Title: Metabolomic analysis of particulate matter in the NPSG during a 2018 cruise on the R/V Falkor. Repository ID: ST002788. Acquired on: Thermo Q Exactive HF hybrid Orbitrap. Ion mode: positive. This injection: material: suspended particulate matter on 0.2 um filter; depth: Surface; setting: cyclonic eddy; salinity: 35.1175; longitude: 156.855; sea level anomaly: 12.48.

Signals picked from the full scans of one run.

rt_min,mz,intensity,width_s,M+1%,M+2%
8.20,135.048,2.6e7,15,5,4
8.20,271.129,4.4e5,16,-,-
8.21,162.113,6.0e6,20,7,-
8.21,182.081,3.3e5,22,-,-
8.23,181.070,2.9e5,17,-,-
8.24,180.077,4.8e5,18,-,-
8.27,160.133,2.9e5,16,-,-
8.29,179.074,6.4e6,18,-,-
8.29,146.118,5.6e6,16,8,-
8.29,191.074,5.6e5,16,9,-
8.32,129.066,5.6e6,15,5,-
8.53,132.102,2.5e6,4,-,-
8.53,87.092,7.5e5,4,-,-
8.53,75.056,6.4e5,4,-,-
8.53,98.072,4.7e5,4,-,-
8.53,89.072,4.1e5,5,-,-
8.53,103.087,3.9e5,5,-,-
8.53,152.057,3.5e5,4,-,-
8.56,236.149,3.6e6,26,9,-
8.56,246.097,7.5e5,28,-,-
8.68,159.077,3.4e5,22,-,-
8.70,212.095,2.2e6,194,-,-
8.70,134.081,5.3e5,24,-,-
8.79,149.063,9.1e5,21,9,5
8.79,165.133,5.3e5,21,11,-
8.81,148.106,2.6e6,21,10,-
8.96,74.097,5.5e6,7,5,-
8.97,176.128,1.8e6,15,8,-
9.05,116.119,3.4e5,11,-,-
9.06,192.123,3.2e5,16,-,-
9.14,713.067,1.1e7,49,-,-
9.14,711.070,8.6e6,49,14,-
9.14,709.073,4.3e6,49,12,-
9.14,340.047,2.4e6,50,-,-
9.14,446.054,1.7e6,43,-,-
9.14,336.053,1.5e6,50,-,-
9.14,177.044,1.2e6,49,-,-
9.14,552.060,1.1e6,38,-,-
9.14,553.059,1.1e6,37,-,-
9.14,707.076,1.0e6,49,9,-
9.14,554.057,9.9e5,38,53,36
9.14,391.053,7.9e5,49,-,-
9.14,393.050,7.3e5,49,-,-
9.14,721.055,6.3e5,49,-,-
9.14,442.060,5.2e5,43,-,-
9.14,195.069,4.8e5,16,9,-
9.14,550.063,4.5e5,38,-,-
9.14,191.074,4.4e5,16,10,-
9.14,605.063,4.0e5,35,60,-
9.14,395.048,3.6e5,48,-,-
9.16,448.051,1.1e6,43,-,-
9.16,499.057,9.5e5,41,-,-
9.16,287.044,4.8e5,49,-,-
9.16,658.067,3.0e5,39,-,-
9.17,874.074,2.9e5,24,72,53
9.21,104.107,2.7e7,6,5,-
9.21,715.064,8.5e6,49,9,57
9.21,338.050,3.1e6,50,-,-
9.21,719.058,2.0e6,50,-,-
9.21,444.057,1.5e6,43,-,-
9.21,714.065,1.3e6,40,-,-
9.21,342.044,9.9e5,50,-,-
9.21,501.054,7.7e5,41,-,-
9.21,285.047,7.5e5,49,-,-
9.21,551.062,7.5e5,38,-,-
9.21,497.060,7.3e5,41,-,-
9.21,283.050,4.6e5,48,-,-
9.21,607.060,3.9e5,37,46,-
9.21,181.038,3.8e5,48,-,-
9.21,450.048,3.8e5,44,-,-
9.21,503.051,3.5e5,42,-,-
9.21,660.064,3.2e5,42,-,-
9.21,339.048,3.2e5,39,-,-
9.21,389.056,3.1e5,50,-,-
9.22,252.144,1.1e7,13,11,1
9.22,179.041,1.2e6,49,-,-
9.22,269.125,3.0e5,8,-,-
9.31,121.068,2.1e6,6,7,5
9.31,201.123,3.8e5,6,-,-
9.36,245.113,3.9e6,19,12,1
9.36,127.087,3.3e5,7,-,-
9.38,179.074,1.4e7,16,8,5
9.38,117.055,1.4e6,14,5,-
9.38,137.063,1.3e6,7,7,5
9.39,103.087,4.7e5,6,-,-
9.39,205.986,3.0e5,57,-,-
9.41,115.087,1.0e6,5,6,-
9.42,194.010,4.2e6,69,11,80
9.42,198.004,8.5e5,66,-,-
9.42,164.960,4.6e5,64,15,-
9.44,132.077,2.6e6,19,5,-
9.44,170.994,1.0e6,63,-,-
9.44,166.957,5.1e5,61,15,39
9.44,207.984,3.5e5,57,-,-
9.45,152.983,2.8e6,71,12,74
9.45,289.930,1.0e6,55,27,64
9.45,172.991,7.7e5,66,-,-
9.45,95.044,7.3e5,183,-,-
9.45,287.932,6.8e5,55,-,-
9.45,156.978,5.4e5,67,-,-
9.45,158.981,4.0e5,62,-,-
9.48,198.011,9.3e5,59,8,34
9.51,156.984,1.1e6,65,5,-
9.51,60.065,4.8e5,21,-,-
9.53,269.105,1.5e6,17,12,-
9.53,115.958,4.6e5,59,-,-
9.55,159.017,1.1e6,22,11,47
9.55,99.980,3.4e5,12,-,-
9.56,182.033,7.2e6,18,9,42
9.56,141.007,3.8e6,17,3,45
9.56,142.007,4.9e5,15,-,-
9.56,186.028,3.1e5,18,-,-
9.58,198.997,9.8e5,6,24,59
9.58,257.990,3.2e5,8,21,94
9.61,240.023,6.1e5,23,15,47
9.61,176.092,5.2e5,15,12,-
9.62,164.067,2.1e7,211,-,-
9.62,193.053,9.4e6,16,7,5
9.62,166.065,3.0e6,211,-,-
9.62,258.110,2.5e6,12,8,-
9.62,165.067,2.2e6,213,-,-
9.62,367.094,1.1e6,92,7,-
9.62,239.022,1.0e6,207,-,-
9.62,93.074,6.1e5,15,-,-
9.62,190.108,4.2e5,25,-,-
9.62,90.056,3.7e5,17,-,-
9.64,111.069,3.2e5,20,-,-
9.65,125.038,6.6e6,212,5,-
9.65,141.051,6.5e6,215,-,-
9.65,183.029,1.6e6,207,-,-
9.65,157.074,8.9e5,21,-,-
9.65,140.004,7.6e5,207,-,-
9.65,241.019,3.9e5,207,-,-
9.67,269.011,5.7e5,207,-,-
9.67,227.018,3.2e5,207,-,-
9.68,104.107,7.6e5,4,-,-
9.68,132.102,6.7e5,4,-,-
9.68,156.984,4.2e5,4,-,-
9.68,171.113,4.0e5,217,-,-
9.71,123.041,4.6e7,212,4,1
9.71,181.031,6.0e6,208,-,-
9.71,124.041,5.8e6,213,6,-
9.71,225.021,1.2e6,207,-,-
9.71,143.049,9.8e5,214,-,-
9.71,313.000,9.6e5,207,27,-
9.71,199.042,8.1e5,207,-,-
9.71,126.022,6.1e5,19,-,-
9.71,158.015,6.0e5,208,-,-
9.77,206.103,5.3e5,16,-,-
9.79,95.044,7.1e5,10,-,-
9.79,84.045,3.9e5,4,-,-
9.83,303.119,1.0e6,14,12,-
9.85,209.048,5.0e6,16,7,4
9.85,275.071,5.3e5,14,10,-
9.88,197.009,9.0e5,209,-,-
9.89,165.071,5.6e5,212,-,-
9.92,84.045,2.6e6,15,5,-
9.94,147.077,1.8e7,15,5,-
9.94,130.050,1.1e7,15,6,1
9.94,210.072,5.0e5,14,13,16
9.94,101.071,3.0e5,18,-,-
10.01,286.113,9.7e5,14,10,-
10.01,139.075,3.3e5,503,-,-
10.03,123.081,1.4e6,544,10,-
10.03,282.119,3.3e5,14,-,-
10.03,121.102,3.0e5,498,-,-
10.04,138.091,2.8e6,378,-,-
10.04,360.150,3.7e5,12,-,-
10.04,109.102,3.2e5,630,-,-
10.04,204.123,2.9e5,31,-,-
10.06,372.191,7.9e5,11,-,-
10.06,183.102,3.6e5,477,-,-
10.07,333.129,2.8e6,14,-,-
10.07,97.065,7.5e5,582,-,-
10.07,309.041,4.0e5,180,-,-
10.12,90.056,7.1e5,14,-,-
10.12,334.133,3.9e5,14,15,-
10.12,109.065,3.5e5,594,-,-
10.16,141.007,1.3e6,4,-,-
10.16,143.004,5.2e5,4,-,-
10.16,198.997,3.8e5,4,-,-
10.21,104.071,1.0e6,20,5,-
10.23,166.046,1.3e6,213,-,-
10.23,111.081,6.0e5,592,-,-
10.23,95.086,4.1e5,599,-,-
10.23,115.076,3.1e5,580,-,-
10.23,137.096,3.1e5,544,-,-
10.38,118.062,2.9e5,12,-,-
10.39,62.061,5.5e6,93,-,-
10.41,312.041,5.8e5,80,-,-
10.68,353.056,5.6e5,29,11,-
10.78,84.045,6.4e5,15,-,-
10.80,148.061,4.1e6,14,6,-
10.81,130.050,9.1e5,14,6,-
10.83,211.057,3.0e5,14,-,-
10.95,122.007,4.9e5,208,-,-
10.96,372.191,5.2e5,11,-,-
11.08,83.015,4.6e5,212,-,-
11.08,101.026,3.1e5,213,-,-
11.10,134.045,6.0e5,15,-,-
11.17,184.074,4.3e5,26,8,-
11.24,198.040,2.9e5,86,-,-
11.27,84.012,5.6e5,212,-,-
11.51,100.025,2.2e6,212,-,-
11.76,82.014,3.0e6,212,3,-
11.78,102.022,3.6e5,211,-,-
12.23,155.982,6.3e5,208,-,-
12.66,92.037,5.7e5,272,-,-
12.72,296.046,6.1e5,198,-,-
13.12,223.977,3.3e5,58,-,-
13.14,179.981,2.9e5,49,-,-
13.18,94.546,6.3e5,633,-,-
13.20,277.965,9.4e5,36,-,-
13.21,391.958,6.0e6,28,18,-
13.21,94.046,5.7e6,868,1,-
13.21,317.991,2.8e6,33,-,-
13.21,478.010,1.7e6,18,6,-
13.21,95.044,8.3e5,258,-,-
13.21,367.959,8.3e5,25,-,-
13.21,581.920,6.2e5,22,-,-
13.21,319.988,5.5e5,33,-,-
13.21,696.915,5.3e5,23,-,-
13.21,223.005,5.2e5,44,-,-
13.21,137.983,4.1e5,35,-,-
13.21,236.985,3.9e5,38,-,-
13.21,421.902,3.5e5,41,-,-
13.21,407.936,3.1e5,26,-,-
13.21,370.939,3.1e5,25,-,-
13.24,511.896,3.3e5,29,34,-
13.26,133.028,1.4e7,24,-,-
13.26,465.926,1.0e7,25,17,32
13.26,276.965,6.9e6,36,-,-
13.26,248.022,5.8e6,21,-,-
13.26,350.932,4.4e6,28,15,25
13.26,580.920,3.4e6,22,-,-
13.26,695.914,2.8e6,20,-,-
13.26,363.016,2.4e6,17,-,-
13.26,593.004,1.7e6,16,9,21
13.26,230.995,1.6e6,21,-,-
13.26,393.955,1.5e6,28,-,-
13.26,494.869,1.5e6,29,32,48
13.26,278.962,1.4e6,36,-,-
13.26,697.911,1.3e6,20,15,21
13.26,582.917,1.3e6,21,14,15
13.26,368.943,1.2e6,25,-,-
13.26,707.998,1.1e6,15,14,26
13.26,366.910,1.1e6,28,-,-
13.26,810.908,9.8e5,17,23,47
13.26,481.904,7.5e5,26,-,-
13.26,252.965,6.9e5,26,-,-
13.26,448.899,6.6e5,25,15,30
13.26,135.024,6.2e5,24,-,-
13.26,822.992,5.0e5,14,-,-
13.26,318.992,4.4e5,32,-,-
13.26,469.918,3.6e5,23,-,-
13.26,480.005,3.2e5,16,-,-
13.26,365.011,3.1e5,16,-,-
13.26,711.892,3.0e5,17,-,-
13.27,294.975,1.2e6,28,15,23
13.27,420.901,1.1e6,39,-,-
13.27,333.969,5.6e5,31,-,-
13.29,245.025,1.6e6,47,-,-
13.29,292.942,1.4e6,35,-,-
13.29,293.991,6.7e5,28,16,-
13.29,250.018,5.0e5,23,-,-
13.29,596.898,4.4e5,22,-,-
13.29,222.008,4.3e5,43,13,-
13.32,114.559,3.9e5,187,-,-
13.36,202.997,1.1e7,49,11,-
13.36,221.008,3.2e6,44,-,-
13.36,246.021,1.8e6,47,-,-
13.36,260.001,1.3e6,47,-,-
13.36,218.975,1.3e6,49,-,-
13.36,265.004,1.1e6,52,-,-
13.36,422.898,4.5e5,39,-,-
13.36,470.883,3.5e5,36,-,-
13.48,244.024,1.1e7,48,-,-
13.48,144.982,2.1e6,662,-,-
13.48,204.995,1.6e6,49,-,-
13.50,251.991,3.1e5,56,-,-
13.51,161.971,3.9e5,49,-,-
13.53,338.342,7.4e5,428,25,-
13.54,250.988,1.3e7,61,-,-
13.54,268.014,9.0e5,106,-,-
13.54,384.934,5.8e5,49,33,31
13.54,363.961,3.0e5,48,-,-
13.62,74.097,1.1e6,437,4,-
13.64,224.979,5.7e5,34,-,-
13.64,227.128,4.0e5,106,-,-
13.64,355.934,3.0e5,184,-,-
13.64,396.914,2.9e5,41,-,-
13.65,348.968,3.5e5,47,-,-
13.76,284.004,5.6e5,59,29,-
13.76,242.977,4.6e5,36,25,27
13.76,282.279,3.8e5,398,-,-
13.83,169.086,6.7e5,609,-,-
13.85,312.041,3.6e5,173,-,-
14.28,146.980,1.0e6,659,-,-
14.28,353.936,7.3e5,362,-,-
14.28,224.979,6.0e5,4,-,-
14.89,296.046,9.1e5,384,-,-
15.04,183.029,9.9e5,367,-,-
15.18,225.021,7.7e5,367,-,-
15.65,170.068,8.2e5,25,16,-
15.89,181.031,3.5e6,368,-,-
15.91,182.032,8.6e5,367,5,-
15.94,269.011,3.9e5,366,-,-
16.12,313.000,6.3e5,367,-,-
16.21,199.042,6.9e5,364,-,-
16.23,142.052,8.1e5,393,-,-
16.23,125.045,2.9e5,387,-,-
16.32,122.007,2.9e6,4,12,14
16.32,118.087,1.8e6,643,-,-
16.32,120.973,9.2e5,4,-,-
16.32,202.997,6.8e5,4,-,-
16.32,95.044,6.7e5,197,-,-
16.32,244.024,5.3e5,4,-,-
16.32,87.092,4.2e5,4,-,-
16.32,75.056,3.9e5,4,-,-
16.32,96.958,3.0e5,4,-,-
16.32,163.033,2.9e5,4,-,-
16.32,137.984,2.9e5,4,-,-
16.50,61.040,8.1e5,666,-,-
16.51,166.046,1.3e6,292,-,-
16.79,175.119,6.1e5,32,-,-
16.91,239.022,5.6e5,304,-,-
17.79,140.004,5.6e5,361,-,-
18.00,92.037,3.0e5,161,-,-
18.14,139.018,3.7e6,387,-,-
18.14,197.009,1.0e6,362,-,-
18.14,180.045,3.5e5,390,-,-
18.37,166.046,1.3e6,19,-,-
18.37,155.982,8.4e5,363,-,-
18.37,158.015,6.4e5,363,-,-
18.43,83.015,4.0e5,386,-,-
18.55,100.025,3.3e6,371,-,-
18.92,166.046,1.4e6,84,13,-
18.93,101.026,4.4e5,117,-,-
18.98,84.012,5.4e5,386,-,-
18.98,102.022,5.0e5,377,-,-
19.46,118.035,4.4e5,318,-,-
19.59,97.992,3.5e6,382,3,-
19.60,151.035,7.3e5,380,14,-
19.60,116.002,3.3e5,324,-,-
20.01,124.004,7.6e5,29,-,-
20.03,96.958,8.7e5,28,-,-
20.03,219.989,4.0e5,18,26,26
20.04,80.980,3.4e5,27,13,13
20.04,220.920,3.1e5,18,-,-
20.06,244.935,6.0e5,22,27,28
20.07,122.007,5.1e6,30,2,-
20.07,137.984,6.8e5,26,-,-
20.07,123.007,6.7e5,32,-,-
20.07,161.999,4.3e5,39,-,-
20.09,120.973,5.4e6,41,13,-
20.09,284.927,7.4e5,23,27,-
20.09,163.033,5.9e5,24,13,16
20.10,350.899,4.8e5,19,-,-
20.10,260.912,2.9e5,20,-,-
20.15,122.970,8.2e5,31,-,-
20.15,136.950,6.2e5,39,-,-
20.16,186.944,1.1e7,50,13,14
20.16,162.929,1.3e6,33,-,-
20.16,203.956,4.3e5,37,-,-
20.16,416.871,4.3e5,26,32,29
20.18,202.922,2.4e6,45,-,-
20.18,272.970,4.8e5,52,-,-
20.18,242.914,3.8e5,42,-,-
20.19,226.937,7.7e6,54,-,-
20.19,95.044,6.2e5,169,-,-
20.19,160.965,3.7e5,36,17,-
20.19,266.929,3.2e5,39,-,-
20.19,482.843,2.9e5,16,-,-
20.21,62.061,1.9e6,7,-,-
20.25,268.893,1.6e6,54,-,-
20.25,228.934,1.2e6,52,-,-
20.25,94.546,5.2e5,26,-,-
20.27,292.908,8.4e6,58,14,-
20.27,227.937,1.0e6,48,-,-
20.27,252.917,7.6e5,55,-,-
20.28,214.939,2.9e5,41,-,-
20.36,530.815,1.9e6,40,-,-
20.36,334.865,3.7e5,43,-,-
20.37,294.906,1.1e6,54,-,-
20.37,424.852,8.8e5,39,29,-
20.39,358.880,5.3e6,63,16,-
20.39,398.873,3.2e6,61,16,-
20.39,532.814,3.6e5,40,-,-
20.40,464.845,3.6e6,64,-,-
20.40,308.886,1.0e6,51,-,-
20.40,374.858,9.0e5,57,-,-
20.40,414.850,5.4e5,48,-,-
20.40,372.894,5.1e5,43,-,-
20.40,571.811,3.1e5,60,-,-
20.42,332.901,1.1e6,55,20,16
20.43,62.061,1.6e6,12,-,-
20.43,102.034,3.7e5,399,-,-
20.45,546.794,4.0e5,40,-,-
20.54,129.332,3.0e5,11,-,-
20.58,504.837,6.3e5,81,-,-
